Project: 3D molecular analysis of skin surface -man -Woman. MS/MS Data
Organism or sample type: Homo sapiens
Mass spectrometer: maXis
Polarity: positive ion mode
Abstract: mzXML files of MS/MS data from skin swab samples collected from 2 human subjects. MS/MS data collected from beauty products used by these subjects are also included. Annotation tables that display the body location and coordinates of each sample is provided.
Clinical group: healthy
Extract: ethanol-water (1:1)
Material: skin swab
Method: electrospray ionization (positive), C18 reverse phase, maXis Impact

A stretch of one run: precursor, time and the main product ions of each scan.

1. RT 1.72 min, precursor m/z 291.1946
139.0383|9999;
160.1335|9491;
123.0437|5224;
124.0656|3596;
161.0612|3427;
140.1080|3203;
200.9205|3147;
231.1531|2978;
205.0968|2922;
154.9977|2810;
213.0462|2810;
124.0480|2754;
243.0468|2641;
246.1277|2641;
169.0417|2529;
229.9566|2529;
238.1700|2529;
132.0998|2472;
271.0541|2472;
115.0529|2416;
165.0528|2416;
273.2306|2359

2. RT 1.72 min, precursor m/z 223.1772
186.0675|9999;
179.0585|9574;
97.9642|9149;
182.9779|8935;
149.0871|8510;
119.0810|8295;
157.0009|7446;
120.9185|7236;
143.0534|5746;
209.0224|2340

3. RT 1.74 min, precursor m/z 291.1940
160.1344|9999;
139.0370|5356;
140.0456|3005;
165.0986|3005;
240.0312|2951;
163.0391|2895;
274.2187|2895;
123.0429|2842;
175.0733|2788;
237.1849|2788;
189.0185|2732;
207.0618|2732;
231.1588|2678;
147.0404|2622;
145.0834|2458;
177.0562|2458;
274.0334|2458;
275.0489|2458;
205.0822|2405;
206.0294|2405;
273.2302|2405;
247.0586|2350

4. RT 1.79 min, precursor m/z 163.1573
145.0827|9999;
142.0531|4760;
139.9901|3730;
144.9533|3254;
158.0422|2937;
77.0461|2380

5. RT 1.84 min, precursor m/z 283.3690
223.0955|9999;
281.1458|5937;
129.0909|5834;
257.2415|5727;
207.0985|4895;
127.1090|4792;
242.9249|4792;
265.1461|4687;
239.0444|4167;
264.0423|4167;
149.0088|3957;
185.9854|3855;
181.1488|3750;
267.0125|3750;
225.1097|3542;
224.0644|2707;
177.8961|521;
220.1647|521

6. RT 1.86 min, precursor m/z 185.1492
183.1001|9999;
127.0370|7123;
142.9598|6751;
137.0923|6123;
97.9578|5751;
141.9669|5375;
168.1081|5375;
145.9301|4624;
167.1008|4624;
113.9626|4124;
128.9482|3500;
155.0662|3500;
132.9765|3376;
165.0953|3000;
107.9511|2876;
132.1500|2750

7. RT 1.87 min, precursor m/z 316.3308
216.1303|9999;
235.8893|8944;
301.2323|8071;
245.0162|7716;
193.0496|7544;
289.2928|7193;
233.2410|6843;
270.0511|6666;
241.9980|6316;
262.0667|6316;
188.9247|6139;
203.0319|5261;
308.0884|5088

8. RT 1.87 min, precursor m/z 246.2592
185.0783|9999;
227.0016|5039;
244.0822|4228;
191.0119|3740;
227.0916|3496;
172.9699|3252;
217.9936|2927;
203.0036|2846;
96.0411|2114;
217.9437|651

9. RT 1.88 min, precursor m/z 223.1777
155.9667|9999;
189.1323|9852;
161.9880|9093;
132.0851|8939;
207.1007|8180;
187.1480|7577;
200.9840|7577;
207.0148|7577;
145.0705|7124;
144.8908|6667;
141.9621|6365;
155.9891|6214;
221.0743|6214;
161.0927|6063;
180.9768|6063;
164.9417|5607;
177.0075|5305;
180.1105|5154;
81.9578|5000;
96.9361|5000;
113.9618|5000;
205.9911|5000

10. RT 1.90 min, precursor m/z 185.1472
141.9582|9999;
183.1022|9640;
183.0665|7712;
167.1060|7591;
146.0453|7347;
127.0413|6988;
147.1947|6988;
137.0959|6386;
155.0390|6386;
159.9667|6265;
155.1008|5784;
119.9678|5662;
165.0880|5662;
97.9655|5541;
125.9822|5422;
163.9390|5422;
123.0803|5301;
111.0409|5060;
125.0953|4939;
125.0241|4820;
116.9703|4698;
166.0938|4577

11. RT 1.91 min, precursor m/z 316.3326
102.0889|9999;
81.9939|8073;
222.0311|7305;
277.1802|6152;
215.1558|5958;
216.1230|5768;
149.0571|5574;
281.2401|5189;
183.0952|2692

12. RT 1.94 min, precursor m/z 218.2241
183.0985|9999;
201.1077|8335;
185.1170|5738;
144.0855|5555;
132.0557|5276;
182.0844|5000;
145.0828|4444;
142.9028|4074;
200.9816|3981;
203.1284|3981;
109.0975|3796;
181.0869|3796;
171.1351|3703;
140.0884|3147;
199.1043|2962;
122.0672|1759;
205.2012|1574

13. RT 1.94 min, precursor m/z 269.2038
267.1194|9999;
185.1015|6664;
129.0410|6459;
200.0461|5727;
158.9183|5522;
139.0142|5209;
170.9789|5209;
226.1241|4480;
266.9276|4062;
189.0205|3855;
221.0718|3542;
230.8948|3542;
111.0830|3437;
245.1160|3437;
132.9926|3020;
211.0892|2917;
267.1564|2917;
168.9425|2812;
181.0575|2707;
235.9108|1459

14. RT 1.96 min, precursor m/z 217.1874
184.0119|9999;
199.0958|9427;
207.0867|9427;
78.9984|8658;
175.0909|8658;
201.1112|8462;
183.0959|8274;
174.9883|7501;
95.0530|7117;
184.1037|6733;
194.8759|2500

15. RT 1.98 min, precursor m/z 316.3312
216.1232|9999;
270.1818|8024;
267.0119|6970;
121.8408|6578;
159.0837|6445;
272.8376|6445;
298.2487|6183;
251.1023|6050;
99.0459|5920;
139.0493|5920;
229.2195|5920;
299.2805|5525;
226.0013|5395;
123.1114|5262;
115.0351|5129;
273.0974|5000;
217.1218|4737;
218.0141|4604;
221.0716|4474;
149.0620|4341;
224.9793|4341;
282.1118|4341

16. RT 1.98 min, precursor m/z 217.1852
141.0533|9999;
201.0406|5207;
183.0945|5000;
99.0498|4894;
109.0641|4894;
143.0716|4792;
107.0474|4479;
176.0585|3958;
182.0897|3645;
180.0386|3541;
199.0985|3541;
201.1168|1666

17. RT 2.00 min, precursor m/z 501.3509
415.2573|9999;
265.0969|9435;
237.1500|9055;
265.1422|8302;
225.1166|8112;
234.9397|8112;
223.0910|7548;
303.1173|7548;
413.2215|7548;
399.0739|7358;
137.0573|7168;
183.1007|6978;
301.1527|6605;
203.0687|6415;
209.0787|6415;
410.0764|6415;
443.3072|6415;
346.9832|5848;
442.9385|5661;
385.0867|5471;
186.0826|5094;
439.2108|5094

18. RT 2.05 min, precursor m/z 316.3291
115.0439|9999;
274.0656|8034;
227.1099|7858;
183.1091|7683;
216.1253|7683;
251.0965|7683;
139.0390|7325;
150.0137|7325;
228.1848|7143;
181.0470|6967;
102.0932|6609;
237.0219|6609;
261.1563|6070;
229.2230|5715;
272.1254|5715;
170.0515|5357;
184.1662|5178;
192.9946|4645;
209.0388|3214

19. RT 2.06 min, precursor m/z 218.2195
183.1020|9999;
165.0881|5812;
121.1041|5581;
177.0054|5463;
201.1113|5463;
109.1163|5231;
119.0848|5231;
181.1193|5113;
97.0717|4650;
184.1068|4416;
144.0829|4184;
174.9886|4184;
152.9698|3138;
145.0782|3022

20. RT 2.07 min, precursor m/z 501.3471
227.0949|9999;
299.1468|9999;
379.0896|9192;
123.0388|8224;
312.9523|8224;
391.0930|7742;
408.1775|7742;
338.1009|7577;
369.1290|7256;
269.1366|6775;
400.0491|6775;
447.1288|6128;
320.9621|5967;
292.0887|5807;
331.0290|5807;
137.0505|5646;
452.9925|5646;
181.0925|5481;
230.1729|5481;
225.0633|5321;
161.0174|5000;
202.9755|4839

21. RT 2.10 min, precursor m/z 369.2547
367.1182|9999;
351.1586|8921;
369.2519|8462;
292.0239|8003;
190.0451|7231;
363.7274|7231;
181.0629|6925;
184.9743|6925;
179.1908|6772;
223.0912|6001;
211.0545|5538;
123.0784|5385;
307.1672|5232;
283.1257|5076;
273.0779|4001;
307.2614|3539;
197.0180|769;
197.9366|769

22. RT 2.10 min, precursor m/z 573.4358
373.1194|9999;
225.1079|5546;
212.8013|5346;
203.0351|4851;
498.9800|4653;
332.0468|4355;
223.0982|4157;
436.1265|4157;
373.0617|4060;
257.1327|3862;
383.0854|3762;
251.0112|3664;
528.0942|3664;
423.1427|3564;
325.2290|3366;
245.0413|3266;
485.1291|3266;
203.0008|3169;
288.9614|3169;
460.1182|3169;
531.0983|3069;
324.0244|2971

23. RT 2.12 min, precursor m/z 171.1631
161.9709|9999;
142.0385|7318;
109.0623|7016;
169.0514|6718;
110.9742|6272;
111.0088|6272;
155.1012|5971;
106.0412|5822;
112.0037|5673;
154.9649|4628;
113.1141|1941;
92.1273|746

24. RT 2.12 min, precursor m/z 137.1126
97.9698|9999;
113.9622|9999;
110.9867|9783

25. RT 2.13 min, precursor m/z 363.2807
167.0697|9999;
181.0567|8822;
318.0316|4191;
361.1292|3896;
301.0568|3457;
167.0934|3308;
74.9797|3235;
151.0074|3015;
343.0919|2942;
345.0667|2942;
345.1591|2868;
305.1065|2646;
336.3033|2500;
149.1129|2132;
209.0418|2132;
287.1954|2132;
305.2386|2132;
326.0949|2132;
199.0598|1911;
333.1251|1765;
249.9125|368

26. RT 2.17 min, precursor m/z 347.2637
185.0814|9999;
154.0625|2013;
153.0540|1929;
125.0586|1590;
259.1512|1066;
157.0880|1049;
327.0740|1032;
110.0326|998;
153.0762|998;
155.0641|947;
275.0854|931;
98.9771|914;
165.0613|897;
131.9511|880;
92.1275|863;
95.0111|863;
309.0792|863;
193.0506|829;
228.9798|829;
142.0270|812;
259.0647|812;
186.0899|778

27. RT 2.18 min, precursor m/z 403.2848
343.1107|9999;
328.0896|6913;
297.3506|6806;
398.1226|6806;
246.9461|6171;
315.0197|6064;
145.1002|5956;
283.1671|5639;
401.2089|5639;
136.8251|5317;
297.1790|5000;
344.1257|4892;
202.8713|4787;
227.0597|4575;
387.2591|4255;
333.1224|4148;
119.8900|4043;
303.0739|3830;
283.2475|3723;
401.1299|3723;
401.2495|3723;
227.0807|3618

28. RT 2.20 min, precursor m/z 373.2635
286.0275|9999;
267.0526|9818;
329.1216|9456;
167.0683|9088;
222.0564|8907;
110.0709|7814;
262.0328|7814;
285.2742|7814;
213.1044|7452;
223.0895|7452;
230.0955|7090;
355.0756|7090;
252.9014|6544;
371.1215|6182;
371.1790|5817;
289.0610|5455;
173.0811|4909;
244.7997|1091

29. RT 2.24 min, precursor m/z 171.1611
125.0655|9999;
111.0106|8304;
144.0792|6769;
114.0566|6617;
125.0944|6617;
109.0712|6308;
135.0810|6308;
142.0561|6152;
150.9669|6152;
130.0840|5539;
169.0811|4921;
143.1111|2615

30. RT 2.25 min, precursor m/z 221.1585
133.0259|9999;
141.9518|9363;
182.9837|8939;
204.9266|8722;
209.0578|8722;
185.0436|8510;
199.0191|8298;
137.0656|7662;
177.0995|7662;
219.2579|7445;
210.0862|7233;
108.0452|6809;
202.0681|6809;
187.1066|5532;
109.0922|2978;
155.0429|2128;
210.1092|1702

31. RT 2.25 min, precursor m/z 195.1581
161.0591|9999;
174.0489|5463;
183.0298|4638;
151.0368|4536;
110.0713|4433;
178.0860|4331;
179.0711|4226;
137.0540|3918;
160.0581|3813;
134.0907|3506;
164.9767|3401;
140.9601|3093;
169.0553|2680;
151.8508|2474;
168.1200|1649

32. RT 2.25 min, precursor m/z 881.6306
501.1541|9999;
502.1684|6415;
503.1448|5380;
685.2560|4069;
397.1840|3171;
564.1619|3103;
504.1630|3034;
603.1787|3034;
811.1173|2827;
596.1423|2759;
397.1404|2690;
517.1358|2690;
689.1057|2690;
398.1482|2619;
496.0152|2551;
879.9777|2551;
707.1129|2483;
561.1174|2413;
466.1132|2275;
505.1842|2275;
137.9804|2207;
792.1702|2207

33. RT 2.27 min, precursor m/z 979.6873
501.1614|9999;
502.1530|3259;
505.1555|1963;
317.1277|1815;
367.1620|1815;
633.6844|1815;
143.0873|1777;
187.0821|1704;
185.0808|1629;
203.0311|1629;
386.0832|1629;
500.2834|1518;
301.0729|1482;
275.0698|1444;
207.2577|1407;
471.2095|1407;
675.1154|1407;
716.7498|1407;
503.1494|1371;
497.2008|1333;
824.2960|1333;
383.0978|1260

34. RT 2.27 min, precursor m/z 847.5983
501.1574|9999;
503.1583|3147;
502.1571|2810;
161.1021|1910;
683.2937|1686;
762.1547|1686;
387.1631|1648;
393.0072|1648;
219.0606|1610;
498.1671|1610;
147.0224|1498;
167.0690|1498;
431.1249|1498;
500.8755|1498;
515.1603|1498;
363.1769|1461;
467.2009|1349;
470.1346|1311;
546.9631|1311;
502.0564|1273;
195.0278|1236;
347.1461|1161

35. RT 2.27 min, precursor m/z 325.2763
270.9996|9999;
268.0677|8901;
181.0458|7808;
264.1802|7499;
274.0546|7499;
285.2869|7185;
232.0625|6407;
306.2534|6407;
323.1441|6407;
239.0593|6247;
265.1482|5938;
205.0064|5780;
193.0791|5466;
286.2878|5466;
125.0165|5311;
151.0281|5311;
201.0004|5311;
223.0457|5311;
223.2092|4842;
267.2748|4842;
130.0999|4530;
276.9347|3904

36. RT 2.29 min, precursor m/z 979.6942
501.1562|9999;
502.1546|4482;
580.0678|1572;
785.0392|1538;
729.6511|1505;
923.0157|1505;
156.0355|1472;
498.0956|1438;
411.1287|1405;
732.1634|1405;
494.2039|1338;
729.2372|1338;
229.1162|1305;
317.1365|1305;
496.2054|1305;
621.1235|1305;
345.0320|1204;
504.8689|1204;
683.6521|1204;
306.1383|1171;
317.0833|1171;
351.8592|1171

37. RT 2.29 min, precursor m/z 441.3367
239.0221|9999;
277.0603|9999;
396.1176|9816;
185.0814|9633;
285.1003|9633;
162.0657|9078;
332.0713|8522;
334.7237|8522;
281.0959|8150;
439.2483|8150;
385.1099|7967;
401.1952|7967;
249.0372|7777;
283.1481|7777;
241.1365|7594;
269.2660|7039;
348.1889|6852;
204.0728|6670;
307.0023|6111;
181.0510|5928;
423.1052|5928;
160.0580|5186

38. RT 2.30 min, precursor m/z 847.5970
501.1576|9999;
150.0392|6166;
719.0951|5327;
131.0070|4860;
491.1166|4860;
432.0753|4580;
808.0154|4580;
283.9926|4392;
333.0148|4392;
504.0733|4392;
206.9740|4206;
257.1443|4206;
502.2254|4206;
545.3489|4206;
502.1543|4111;
248.9901|4018;
347.1310|3925;
588.0412|3737;
744.5619|3737;
321.0929|3645;
503.1490|3457;
317.1330|3364

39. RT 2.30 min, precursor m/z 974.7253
501.1564|9999;
838.1848|1886;
497.2001|1815;
801.1448|1815;
347.1606|1780;
193.1619|1743;
502.1521|1672;
201.9124|1637;
317.1169|1566;
479.1767|1531;
609.1848|1494;
541.2534|1459;
680.3574|1459;
185.0841|1423;
193.0900|1423;
361.1619|1423;
569.0972|1423;
493.0853|1388;
499.1620|1352;
752.0193|1317;
480.1799|1282;
934.3129|1282

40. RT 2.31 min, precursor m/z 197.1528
182.0509|9999;
148.0566|7501;
168.9877|5715;
181.1177|5595;
195.0663|5595;
108.0202|5239;
114.0925|5000;
132.9844|4764;
153.0914|4764;
151.0370|4644;
125.0586|4524;
179.0695|4288;
195.1126|4288;
171.9964|3573;
104.9056|2024;
177.0714|595

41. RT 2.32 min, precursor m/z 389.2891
387.1596|9999;
387.1938|8207;
183.1506|8060;
313.3064|7761;
194.0228|7461;
357.1942|7314;
371.1758|7314;
227.1743|7161;
374.1567|7015;
337.1633|6715;
375.2198|6715;
211.0386|6568;
133.0601|6418;
330.0579|6269;
149.0267|6119;
188.1010|5822;
288.1859|5822;
213.1048|5672;
140.0447|5373;
369.1887|5373;
167.0815|5223;
173.0916|5223

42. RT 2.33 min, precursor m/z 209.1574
194.0528|9999;
141.0989|9411;
181.0838|7939;
150.9344|7502;
191.1035|6914;
195.1186|6763;
133.0597|6617;
128.0804|6175;
107.0500|6030;
146.0558|6030;
126.0035|5145;
136.0488|4854;
181.1306|1176

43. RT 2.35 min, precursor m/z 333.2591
167.0672|9999;
137.0572|7704;
268.0646|5414;
94.0145|5043;
319.0056|5043;
125.0564|4953;
303.1086|4953;
212.1177|4770;
169.0545|4677;
295.1859|4677;
225.1119|4587;
98.9870|4404;
140.1221|4221;
119.0548|4128;
262.1357|4128;
168.0724|4035;
226.0384|4035;
109.0315|3945;
266.0777|3945;
140.0608|3852;
170.0547|3852;
223.1041|3852

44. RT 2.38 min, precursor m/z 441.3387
381.0959|9999;
249.1048|9168;
351.6518|8332;
366.1611|8332;
182.9505|7998;
437.2377|7831;
243.1158|7664;
253.1284|7664;
267.1266|7664;
439.2164|7502;
427.2879|7334;
209.0777|7167;
260.0644|7167;
367.9568|7167;
257.0949|7000;
301.1053|7000;
385.0841|7000;
391.1959|7000;
397.1535|6833;
428.9843|6666;
239.1007|6499;
360.2409|6499

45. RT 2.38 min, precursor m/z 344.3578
185.0780|9999;
327.1981|5107;
133.0824|3755;
208.0821|2445;
211.0769|2402;
123.0434|2314;
153.0574|2140;
308.1975|2140;
218.0912|2096;
116.0579|2052;
273.0423|2052;
241.0616|2009;
253.0978|2009;
292.1334|1965;
282.1795|1921;
154.0573|1877;
110.0392|1833;
177.1115|1833;
132.9998|1791;
239.1715|1791;
221.1344|1747;
265.1690|1747

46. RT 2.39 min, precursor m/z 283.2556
221.0802|9999;
281.1357|8210;
281.1810|4878;
219.0974|4550;
133.1067|4307;
205.1218|4226;
247.0269|4226;
223.0931|4145;
221.0309|4064;
153.1275|3983;
225.0815|3819;
167.1064|3738;
224.0974|3658;
243.2198|3577;
183.1013|3415;
239.1530|3332;
265.1042|3332;
266.0933|3332;
141.1577|3251;
281.0950|3251;
120.0772|3170;
209.1801|3089

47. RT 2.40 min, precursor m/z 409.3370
341.2371|9999;
287.1350|8158;
368.9232|8002;
389.1364|8002;
308.0893|7846;
266.0836|7542;
318.0602|7542;
407.1857|7078;
237.1080|6926;
314.3026|6926;
145.0952|6618;
338.0832|6618;
184.0800|6462;
256.2629|6462;
282.0459|6462;
302.9486|6462;
278.1528|6310;
295.0897|6310;
376.1514|6154;
319.0765|6002;
150.9341|5846;
194.0496|5541

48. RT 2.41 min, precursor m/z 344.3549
327.1968|9999;
327.2217|6303;
293.1129|4931;
153.0537|4314;
185.0776|3493;
243.0958|3425;
329.2181|3425;
211.0695|3288;
231.0768|3288;
188.1384|3012;
268.0739|3012;
139.0357|2944;
297.0413|2944;
237.0191|2876;
317.9928|2807;
283.0494|2739;
318.1490|2739;
224.9652|2602;
137.0205|2534;
215.0837|2466;
311.1250|2466;
225.0547|2397

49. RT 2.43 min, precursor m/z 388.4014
386.1471|9999;
371.2300|9688;
191.0262|6355;
133.0825|5728;
145.0544|5311;
293.0729|5311;
342.0757|5311;
144.0831|5208;
179.1406|5208;
261.0891|5208;
219.0356|4791;
227.0743|4688;
131.0017|4582;
386.2663|4582;
341.0938|4377;
208.1425|4271;
150.0139|4166;
310.2727|4166;
189.1223|4062;
280.0511|4062;
250.8731|3855;
197.1191|3751

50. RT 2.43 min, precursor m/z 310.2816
251.0932|9999;
197.0046|4047;
166.8005|3889;
249.0807|3889;
252.1031|3730;
128.9848|3332;
197.9805|3332;
220.0469|3332;
137.0578|3254;
136.0463|3174;
147.0384|3095;
207.0587|3095;
296.1845|3095;
138.0590|3015;
219.0945|3015;
281.9891|2937;
221.0280|2856;
227.1313|2697;
211.0724|2619;
177.9016|2539;
135.0455|2301;
157.1102|1983

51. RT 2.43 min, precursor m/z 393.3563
250.1109|9999;
345.1262|9404;
238.9500|8602;
153.0538|8403;
222.1002|8403;
267.2437|8002;
316.1185|7804;
377.0203|7804;
337.0997|7403;
317.0355|7001;
231.0950|6803;
215.0691|6402;
331.9715|6402;
195.1016|6203;
375.3492|6000;
233.8742|4400;
329.0485|4202;
357.1173|3201;
320.8522|2800

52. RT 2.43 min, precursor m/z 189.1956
134.0575|9999;
142.0267|9629;
169.1215|9629;
132.1040|8888;
121.0649|8518;
149.9667|8518;
135.0824|7962;
123.0809|7777;
146.9949|7592;
151.1078|7592;
118.0688|7222;
119.9792|7036;
145.9281|6111;
129.9607|5925;
130.0333|5555;
173.0961|5370;
133.0962|5000;
130.1218|4629

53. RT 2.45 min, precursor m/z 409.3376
278.1579|9999;
216.7561|9105;
233.0198|9105;
167.0009|8568;
303.1150|8568;
242.0853|8212;
167.0704|8037;
357.0908|8037;
385.2285|8037;
182.0849|7856;
317.0885|7856;
391.1959|7856;
393.1583|7856;
241.1442|7674;
227.1252|7499;
353.1048|7499;
237.1385|7318;
268.0836|7318;
376.1127|7318;
105.0702|7143;
129.9538|7143;
392.1922|7143

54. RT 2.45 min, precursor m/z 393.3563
178.0184|9999;
272.7531|7998;
345.0336|7622;
227.0352|7123;
375.1100|6746;
227.0892|5998;
196.0978|5748;
317.1558|5499;
163.0719|5122;
211.0896|5122;
247.0519|5122;
368.4379|5122;
179.0287|4750;
354.1451|4623;
195.0990|4500;
337.0995|4124;
391.2195|4124;
247.1614|3999;
303.1079|3999;
314.1754|3999;
231.0495|3750;
236.1070|3750

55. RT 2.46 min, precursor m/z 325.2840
323.1468|9999;
281.0809|4670;
307.1120|3868;
127.0261|3284;
269.9668|3284;
285.2744|3284;
141.0939|3213;
149.9968|3138;
226.0678|3067;
267.2729|3067;
178.0927|2992;
261.0826|2992;
295.9584|2992;
257.2864|2775;
131.0016|2700;
214.9027|2700;
128.9893|2627;
286.2757|2554;
116.9643|2481;
211.0694|2262;
267.1038|2116;
211.0983|1970

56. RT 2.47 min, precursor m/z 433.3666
330.0996|9999;
121.0626|9371;
204.9850|7654;
113.0761|7030;
153.0660|7030;
193.0944|6875;
235.1235|6875;
357.3428|6716;
303.0732|6561;
431.1930|6561;
301.0800|6406;
431.2375|6406;
318.9764|5937;
411.2230|5937;
371.2240|5778;
231.0253|5623;
419.2312|5468;
251.1232|5314;
347.0510|5314;
383.1458|5314;
269.1533|5154;
257.0949|5000

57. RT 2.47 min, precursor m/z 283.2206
281.1336|9999;
271.0993|3487;
281.1032|3201;
186.1267|3030;
173.0699|2857;
263.0993|2857;
263.1445|2857;
276.1056|2744;
214.0925|2685;
140.0652|2629;
225.0129|2571;
248.2407|2571;
107.0478|2514;
187.0699|2514;
189.0976|2514;
231.0677|2514;
167.1122|2458;
213.1299|2400;
151.0781|2228;
187.9801|2228;
245.7869|2228;
247.2428|2228

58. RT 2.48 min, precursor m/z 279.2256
267.2372|9999;
241.0771|9651;
99.0838|8772;
238.9007|8419;
131.8731|8071;
179.0846|8071;
189.0100|8071;
199.1441|8071;
135.0431|7370;
200.0606|6843;
201.1429|6490;
141.0892|5616;
233.0259|5616;
123.0787|5086;
243.1268|5086;
242.1597|4913;
277.1017|4913;
243.2137|4562;
191.1719|3158

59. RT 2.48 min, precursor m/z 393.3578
165.0600|9999;
205.0820|9999;
255.3208|9818;
373.1394|8908;
124.9890|8546;
319.0724|8365;
239.0515|8179;
120.9729|7998;
341.1010|7998;
391.1841|7998;
278.1527|7636;
391.2431|7274;
289.0939|6907;
292.3103|6726;
391.1329|6726;
241.1389|6545;
271.1615|6364;
319.1008|6184;
209.0707|5997;
247.0301|5816;
321.0232|5635;
347.0807|5635

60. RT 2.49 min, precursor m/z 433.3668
265.0070|9999;
249.1111|7728;
209.0768|7423;
182.0500|7270;
386.1274|6965;
303.0906|6819;
349.6657|6666;
417.1451|6513;
137.0717|6361;
249.0703|6361;
313.0830|6361;
157.9869|6211;
205.0820|6059;
357.0382|6059;
376.0395|5906;
387.0899|5906;
183.1363|5756;
322.0580|5756;
343.0590|5756;
185.8526|5604;
124.0763|5302;
431.1508|5302

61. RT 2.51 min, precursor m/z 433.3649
173.0805|9999;
154.0278|9522;
101.0126|8728;
228.1101|7774;
413.2193|7619;
431.2339|7457;
220.0677|7141;
343.0409|7141;
349.2086|7141;
280.0746|6348;
424.7009|6348;
247.0522|6190;
318.0676|6190;
151.0394|6032;
271.0635|5870;
417.1158|5870;
265.0883|5712;
355.0823|5396;
205.0822|5238;
251.1192|5077;
280.0080|4284;
371.2203|4284

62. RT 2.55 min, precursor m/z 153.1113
125.0574|9999;
128.0194|7341;
111.0855|6834;
135.0808|6454;
110.9743|6331;
110.0393|5823;
105.0010|5192;
145.0545|5192;
119.0200|4684;
126.0592|4304

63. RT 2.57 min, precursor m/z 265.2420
201.1246|9999;
166.0585|7334;
221.1136|7334;
119.0936|7201;
193.0872|7201;
173.1326|6935;
125.1291|6665;
129.0683|6399;
121.0998|6266;
187.1189|6266;
190.0894|6266;
249.1124|6266;
245.0573|5999;
261.0761|5733;
263.1282|5467;
187.0753|5334;
131.0882|5201;
157.0602|5201;
194.0910|5201;
211.0520|5201;
207.7980|5068;
99.9771|4798
